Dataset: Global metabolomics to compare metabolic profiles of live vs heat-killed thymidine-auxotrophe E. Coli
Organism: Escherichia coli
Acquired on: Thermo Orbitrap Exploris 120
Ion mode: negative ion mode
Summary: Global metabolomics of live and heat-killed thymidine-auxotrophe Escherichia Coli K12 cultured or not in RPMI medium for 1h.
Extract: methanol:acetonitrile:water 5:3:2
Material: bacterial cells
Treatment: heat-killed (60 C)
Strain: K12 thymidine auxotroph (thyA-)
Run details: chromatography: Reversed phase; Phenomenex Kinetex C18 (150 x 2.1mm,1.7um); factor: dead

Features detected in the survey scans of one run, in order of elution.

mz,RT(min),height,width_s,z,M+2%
447.244,3.65,1.0e5,11,-,-
280.051,3.65,8.5e4,5,-,-
75.728,3.65,6.1e4,2,-,-
367.246,3.66,2.5e5,5,-,-
797.556,3.66,1.5e5,40,-,-
136.026,3.66,1.2e5,4,-,-
730.602,3.66,1.1e5,15,-,-
365.250,3.66,3.5e5,5,-,-
583.399,3.66,2.2e5,8,-,-
109.016,3.66,9.5e4,2,-,-
642.576,3.66,7.7e4,2,-,-
392.317,3.66,7.6e4,2,-,-
289.070,3.67,2.8e5,20,-,-
702.540,3.67,1.2e5,11,-,-
114.949,3.67,1.0e5,4,-,-
757.557,3.67,9.3e4,6,-,-
448.239,3.67,8.9e4,4,-,-
695.542,3.67,7.8e4,5,-,-
650.521,3.67,3.8e5,39,-,-
727.496,3.67,1.7e5,10,-,-
518.281,3.67,1.1e5,5,-,-
419.133,3.67,1.0e5,2,-,-
676.492,3.67,1.0e5,2,-,-
565.245,3.67,8.5e4,2,-,-
92.929,3.67,7.7e4,3,-,-
446.243,3.68,7.0e5,30,-,-
759.508,3.68,2.4e5,9,1,-
75.617,3.68,2.3e5,46,-,-
177.913,3.68,2.1e5,2,-,-
174.042,3.68,1.8e5,7,-,-
780.568,3.68,1.0e5,4,-,-
202.076,3.68,8.5e4,1,-,-
716.425,3.68,8.4e4,4,-,-
82.972,3.68,7.5e4,2,-,-
705.581,3.68,3.6e5,12,-,-
365.281,3.68,2.9e5,3,-,-
127.341,3.68,1.5e5,2,-,-
657.457,3.68,1.4e5,5,-,-
669.299,3.68,1.1e5,9,-,-
348.094,3.68,1.1e5,2,-,-
349.073,3.68,1.1e5,13,-,-
413.231,3.68,9.6e4,6,-,-
480.119,3.68,6.7e4,4,-,-
341.192,3.68,6.4e4,2,-,-
533.352,3.68,4.2e5,6,1,-
369.269,3.68,3.4e5,2,-,-
594.376,3.68,2.9e5,6,-,-
704.488,3.68,2.9e5,4,1,-
344.170,3.68,2.6e5,5,1,-
739.632,3.68,2.5e5,5,-,-
749.624,3.68,2.3e5,3,-,-
694.270,3.68,1.9e5,8,-,-
227.202,3.68,1.6e5,2,-,-
773.633,3.68,1.4e5,7,-,-
277.059,3.68,1.4e5,3,-,-
336.966,3.68,1.1e5,2,-,-
596.453,3.68,1.1e5,2,-,-
465.308,3.68,9.6e4,4,-,-
705.550,3.68,9.5e4,6,-,-
415.292,3.68,7.8e4,2,-,-
517.261,3.68,7.7e4,2,-,-
734.616,3.69,4.0e5,6,-,-
278.050,3.69,3.3e5,19,-,-
474.388,3.69,2.0e5,4,-,-
708.559,3.69,1.9e5,6,-,-
641.572,3.69,1.8e5,4,-,-
779.562,3.69,1.8e5,3,-,-
468.290,3.69,1.4e5,5,-,-
160.868,3.69,1.1e5,3,-,-
527.254,3.69,8.3e4,2,-,-
736.622,3.69,6.8e5,5,1,-
690.508,3.69,2.1e5,5,-,-
753.639,3.69,2.1e5,3,-,-
707.556,3.69,1.8e5,5,-,-
329.288,3.69,1.8e5,4,-,-
373.054,3.69,1.6e5,3,-,-
788.497,3.69,1.4e5,3,-,-
715.511,3.69,1.0e5,1,-,-
367.270,3.70,4.9e5,2,-,-
335.021,3.70,3.9e5,51,-,-
716.586,3.70,3.4e5,5,-,-
288.073,3.70,3.2e5,3,-,-
751.632,3.70,3.1e5,3,-,-
711.569,3.70,3.0e5,16,-,-
128.010,3.70,2.4e5,5,-,-
732.609,3.70,2.3e5,4,-,-
709.563,3.70,2.1e5,9,-,-
834.578,3.70,1.6e5,4,-,-
99.926,3.70,1.5e5,6,-,-
611.384,3.70,1.5e5,7,-,-
579.358,3.70,1.5e5,6,-,-
159.066,3.70,1.4e5,5,-,-
706.552,3.70,1.0e5,2,-,-
677.448,3.70,8.8e4,4,-,-
716.524,3.70,7.0e5,5,1,16
593.373,3.70,6.5e5,7,-,-
118.927,3.70,5.9e5,5,-,-
467.287,3.70,5.9e5,6,-,-
740.636,3.70,5.8e5,6,-,-
568.364,3.70,5.3e5,2,2,-
713.577,3.70,4.3e5,7,1,105
103.040,3.70,3.6e5,21,-,-
735.619,3.70,3.5e5,4,-,-
541.341,3.70,2.5e5,2,-,-
200.986,3.70,2.1e5,3,-,-
306.083,3.70,2.0e5,3,-,-
337.018,3.70,1.8e5,5,-,-
407.266,3.70,1.8e5,4,-,-
449.249,3.70,1.7e5,2,2,-
453.271,3.70,1.5e5,6,-,-
574.364,3.70,1.3e5,2,-,-
525.201,3.70,1.3e5,5,-,-
178.039,3.70,1.2e5,2,-,-
731.605,3.70,1.1e5,1,-,-
280.974,3.70,1.1e5,3,-,-
217.854,3.70,8.6e4,2,-,-
686.557,3.70,8.4e4,6,-,-
232.925,3.71,6.7e5,2,-,-
241.074,3.71,5.8e5,7,-,-
464.278,3.71,5.5e5,3,-,-
688.492,3.71,5.3e5,6,1,-
88.004,3.71,5.2e5,3,-,-
561.356,3.71,5.0e5,2,2,-
353.032,3.71,4.8e5,4,-,-
450.256,3.71,4.1e5,1,2,-
128.035,3.71,3.9e5,3,-,-
75.009,3.71,3.6e5,3,-,-
781.569,3.71,3.5e5,3,-,-
742.539,3.71,3.4e5,5,-,-
292.891,3.71,3.4e5,1,-,-
492.310,3.71,3.2e5,2,1,-
436.242,3.71,3.2e5,2,-,-
365.164,3.71,2.9e5,5,-,-
468.136,3.71,2.6e5,2,-,-
756.554,3.71,2.5e5,3,-,-
341.109,3.71,2.2e5,2,-,-
310.902,3.71,2.1e5,1,-,-
350.109,3.71,2.1e5,3,-,-
733.612,3.71,2.1e5,4,-,-
567.356,3.71,2.1e5,2,2,-
691.512,3.71,1.7e5,2,-,-
467.232,3.71,1.7e5,2,-,-
411.234,3.71,1.6e5,28,-,-
777.555,3.71,1.1e5,5,-,-
748.623,3.71,1.1e5,2,-,-
480.310,3.71,1.0e5,2,-,-
132.868,3.71,1.0e5,4,-,-
324.231,3.71,1.0e5,2,-,-
611.329,3.71,1.0e5,2,-,-
77.955,3.71,9.3e4,5,-,-
80.401,3.71,8.8e4,3,-,-
293.176,3.71,8.5e4,3,-,-
108.902,3.71,3.6e5,31,-,-
425.186,3.71,3.4e5,6,-,-
132.954,3.71,3.3e5,4,-,-
268.059,3.71,3.1e5,6,-,-
760.467,3.71,2.7e5,4,1,-
463.265,3.71,2.5e5,2,2,-
355.029,3.71,2.1e5,4,-,-
101.024,3.71,2.0e5,30,-,-
164.839,3.71,1.9e5,2,-,-
174.887,3.71,1.9e5,4,-,-
118.970,3.71,1.7e5,3,-,-
87.009,3.71,1.7e5,10,-,-
169.016,3.71,1.6e5,5,-,-
437.249,3.71,1.5e5,1,-,-
263.950,3.71,1.1e5,4,-,-
308.099,3.71,9.6e4,2,-,-
152.986,3.71,9.2e4,2,-,-
443.751,3.71,7.7e4,1,-,-
89.024,3.72,6.5e5,6,-,-
165.019,3.72,5.2e5,4,-,-
96.922,3.72,4.9e5,3,-,-
478.294,3.72,4.8e5,4,1,-
152.884,3.72,4.3e5,2,-,-
150.887,3.72,4.2e5,3,-,-
331.284,3.72,3.0e5,3,-,-
547.422,3.72,2.7e5,3,1,-
470.152,3.72,2.6e5,2,-,-
435.044,3.72,2.5e5,2,-,-
703.591,3.72,2.3e5,3,1,-
154.881,3.72,2.0e5,2,-,-
437.041,3.72,1.7e5,1,-,-
361.278,3.72,1.7e5,3,-,-
121.030,3.72,1.7e5,12,-,-
215.033,3.72,1.6e5,3,-,-
231.087,3.72,1.6e5,3,-,-
201.077,3.72,1.5e5,2,-,-
215.092,3.72,1.3e5,5,-,-
171.048,3.72,1.2e5,6,-,-
145.033,3.72,1.2e5,4,-,-
246.062,3.72,1.1e5,2,-,-
160.936,3.72,1.1e5,12,-,-
157.087,3.72,1.1e5,21,-,-
161.028,3.72,1.1e5,2,-,-
371.138,3.72,1.0e5,2,-,-
403.325,3.72,1.0e5,2,-,-
217.072,3.72,7.6e4,3,-,-
181.014,3.72,7.2e4,3,-,-
687.578,3.72,7.0e5,4,1,-
